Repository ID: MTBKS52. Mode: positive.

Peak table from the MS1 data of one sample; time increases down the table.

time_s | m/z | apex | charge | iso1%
888 | 313.271 | 5.5e1 | - | -
888 | 606.587 | 3.3e1 | - | -
888 | 455.439 | 9.1e0 | - | -
888 | 103.956 | 9.0e0 | - | -
888 | 101.504 | 1.7e1 | - | -
888 | 668.590 | 9.1e0 | - | -
889 | 478.445 | 2.1e1 | - | -
889 | 621.615 | 1.7e1 | - | -
889 | 577.547 | 1.5e1 | - | -
889 | 286.908 | 1.5e1 | - | -
889 | 519.481 | 1.5e1 | - | -
889 | 731.458 | 1.2e1 | - | -
889 | 302.970 | 1.0e1 | - | -
889 | 496.474 | 4.1e1 | - | -
889 | 634.619 | 3.0e1 | - | -
889 | 456.451 | 1.2e1 | - | -
889 | 617.583 | 1.1e1 | - | -
889 | 542.461 | 9.1e0 | - | -
890 | 112.517 | 3.1e1 | - | -
890 | 452.418 | 1.8e1 | - | -
890 | 635.630 | 1.5e1 | - | -
890 | 512.498 | 2.5e1 | - | -
890 | 596.579 | 2.1e1 | - | -
890 | 646.630 | 2.0e1 | - | -
890 | 605.576 | 1.9e1 | - | -
890 | 714.672 | 1.2e1 | - | -
891 | 141.985 | 4.2e1 | - | -
891 | 510.499 | 3.9e1 | - | -
891 | 580.573 | 3.8e1 | - | -
891 | 165.987 | 2.9e1 | - | -
891 | 630.581 | 2.6e1 | - | -
891 | 535.502 | 2.0e1 | - | -
891 | 467.270 | 1.3e1 | - | -
891 | 514.521 | 1.1e1 | - | -
891 | 564.551 | 4.2e1 | - | -
891 | 157.084 | 2.8e1 | - | -
891 | 581.587 | 1.9e1 | - | -
891 | 567.558 | 1.7e1 | - | -
891 | 702.692 | 1.2e1 | - | -
891 | 113.513 | 8.1e0 | - | -
892 | 620.611 | 3.3e1 | - | -
892 | 465.249 | 1.4e1 | - | -
892 | 658.624 | 1.3e1 | - | -
892 | 673.633 | 9.1e0 | - | -
892 | 504.449 | 2.5e1 | - | -
892 | 598.520 | 1.7e1 | - | -
892 | 114.011 | 1.3e1 | - | -
893 | 223.990 | 4.4e1 | - | -
893 | 552.549 | 3.9e1 | - | -
893 | 284.907 | 3.2e1 | - | -
893 | 245.877 | 2.9e1 | - | -
893 | 588.539 | 2.7e1 | - | -
893 | 619.582 | 2.2e1 | - | -
893 | 553.538 | 1.7e1 | - | -
893 | 642.582 | 2.8e1 | - | -
893 | 547.496 | 1.8e1 | - | -
894 | 578.559 | 4.3e1 | - | -
894 | 647.629 | 2.0e1 | - | -
894 | 650.642 | 2.0e1 | - | -
894 | 542.558 | 1.9e1 | - | -
894 | 464.417 | 1.5e1 | - | -
894 | 472.471 | 8.6e0 | - | -
895 | 141.978 | 5.7e1 | - | -
895 | 494.468 | 5.0e1 | - | -
895 | 496.481 | 3.7e1 | - | -
895 | 110.018 | 2.0e1 | - | -
895 | 125.971 | 1.6e1 | - | -
895 | 146.979 | 1.1e1 | - | -
895 | 530.469 | 2.4e1 | - | -
895 | 241.885 | 2.1e1 | - | -
896 | 494.463 | 4.0e1 | - | -
896 | 581.576 | 3.0e1 | - | -
896 | 593.582 | 2.1e1 | - | -
896 | 101.508 | 1.8e1 | - | -
896 | 623.636 | 1.6e1 | - | -
896 | 144.983 | 3.1e1 | - | -
896 | 484.487 | 2.7e1 | - | -
896 | 509.488 | 2.4e1 | - | -
896 | 638.641 | 2.2e1 | - | -
896 | 143.069 | 2.2e1 | - | -
896 | 457.330 | 2.0e1 | - | -
896 | 656.601 | 1.6e1 | - | -
896 | 626.666 | 1.4e1 | - | -
897 | 576.538 | 4.0e1 | - | -
897 | 562.531 | 3.8e1 | - | -
897 | 100.961 | 1.8e1 | - | -
897 | 541.559 | 1.4e1 | - | -
897 | 667.640 | 1.2e1 | - | -
897 | 508.479 | 5.3e1 | - | -
897 | 538.532 | 4.2e1 | - | -
897 | 618.584 | 3.2e1 | - | -
897 | 466.430 | 2.7e1 | - | -
897 | 547.487 | 2.3e1 | - | -
897 | 523.500 | 2.2e1 | - | -
897 | 559.505 | 1.0e1 | - | -
898 | 594.593 | 3.9e1 | - | -
898 | 521.475 | 1.8e1 | - | -
898 | 502.431 | 1.7e1 | - | -
898 | 567.550 | 1.7e1 | - | -
898 | 694.681 | 1.1e1 | - | -
898 | 546.503 | 3.4e1 | - | -
898 | 637.640 | 1.9e1 | - | -
898 | 589.543 | 1.9e1 | - | -
898 | 561.517 | 1.8e1 | - | -
898 | 587.517 | 1.3e1 | - | -
899 | 588.547 | 3.3e1 | - | -
899 | 138.976 | 3.3e1 | - | -
899 | 674.663 | 1.8e1 | - | -
899 | 338.333 | 1.2e1 | - | -
899 | 520.484 | 4.8e1 | - | -
899 | 620.613 | 4.3e1 | - | -
899 | 568.577 | 4.1e1 | - | -
899 | 670.630 | 1.6e1 | - | -
899 | 678.663 | 1.3e1 | - | -
899 | 659.623 | 1.1e1 | - | -
899 | 499.508 | 1.1e1 | - | -
899 | 167.979 | 9.8e0 | - | -
900 | 554.545 | 4.8e1 | - | -
900 | 115.964 | 4.1e1 | - | -
900 | 507.262 | 3.4e1 | - | -
900 | 544.476 | 3.3e1 | - | -
900 | 509.479 | 2.4e1 | - | -
900 | 625.615 | 1.4e1 | - | -
901 | 538.523 | 4.8e1 | - | -
901 | 608.599 | 3.7e1 | - | -
901 | 572.512 | 3.4e1 | - | -
901 | 245.878 | 3.1e1 | - | -
901 | 156.989 | 1.7e1 | - | -
901 | 647.419 | 1.5e1 | - | -
901 | 102.505 | 1.3e1 | - | -
901 | 597.612 | 1.9e1 | - | -
901 | 686.648 | 1.5e1 | - | -
902 | 186.979 | 4.8e1 | - | -
902 | 564.540 | 4.6e1 | - | -
902 | 648.649 | 3.4e1 | - | -
902 | 604.568 | 4.3e1 | - | -
902 | 518.459 | 3.4e1 | - | -
902 | 478.440 | 2.5e1 | - | -
902 | 676.653 | 2.1e1 | - | -
902 | 470.460 | 2.0e1 | - | -
902 | 465.262 | 9.1e0 | - | -
903 | 548.518 | 6.0e1 | - | -
903 | 564.551 | 4.9e1 | - | -
903 | 616.588 | 3.5e1 | - | -
903 | 614.561 | 2.6e1 | - | -
903 | 125.972 | 1.3e1 | - | -
903 | 402.812 | 7.1e0 | - | -
903 | 145.954 | 5.3e1 | - | -
903 | 157.086 | 4.3e1 | - | -
903 | 662.637 | 2.9e1 | - | -
903 | 563.526 | 2.8e1 | - | -
903 | 656.590 | 2.6e1 | - | -
903 | 581.573 | 2.1e1 | - | -
903 | 114.010 | 2.1e1 | - | -
903 | 450.403 | 1.4e1 | - | -
903 | 109.515 | 9.5e0 | - | -
904 | 492.450 | 4.1e1 | - | -
904 | 146.976 | 2.2e1 | - | -
904 | 599.443 | 1.8e1 | - | -
904 | 513.517 | 1.6e1 | - | -
904 | 765.471 | 1.1e1 | - | -
904 | 566.556 | 4.8e1 | - | -
904 | 546.506 | 4.3e1 | - | -
904 | 596.601 | 4.3e1 | - | -
904 | 642.589 | 2.1e1 | - | -
904 | 147.953 | 1.0e1 | - | -
905 | 494.465 | 4.9e1 | 1 | 35
905 | 578.548 | 4.7e1 | - | -
905 | 632.610 | 4.2e1 | - | -
905 | 532.478 | 4.2e1 | - | -
905 | 602.549 | 3.6e1 | - | -
905 | 579.566 | 2.6e1 | - | -
905 | 558.491 | 2.6e1 | - | -
905 | 523.492 | 2.4e1 | - | -
905 | 565.541 | 2.0e1 | - | -
905 | 661.631 | 1.9e1 | - | -
905 | 486.487 | 1.8e1 | - | -
905 | 137.966 | 1.8e1 | - | -
905 | 125.967 | 1.1e1 | - | -
905 | 561.508 | 2.8e1 | - | -
905 | 607.599 | 2.7e1 | - | -
905 | 555.567 | 2.5e1 | - | -
905 | 313.901 | 2.4e1 | - | -
905 | 637.651 | 2.3e1 | - | -
905 | 519.465 | 1.6e1 | - | -
905 | 113.512 | 9.1e0 | - | -
906 | 608.601 | 5.1e1 | 1 | 51
906 | 577.544 | 2.1e1 | - | -
906 | 545.482 | 1.4e1 | - | -
906 | 469.452 | 1.3e1 | - | -
906 | 550.525 | 6.5e1 | - | -
906 | 622.613 | 5.0e1 | - | -
906 | 632.592 | 3.4e1 | - | -
906 | 110.018 | 3.2e1 | - | -
906 | 547.495 | 2.5e1 | - | -
906 | 507.455 | 2.4e1 | - | -
906 | 704.687 | 2.3e1 | - | -
906 | 113.520 | 1.4e1 | - | -
906 | 224.997 | 1.1e1 | - | -
907 | 540.536 | 4.6e1 | - | -
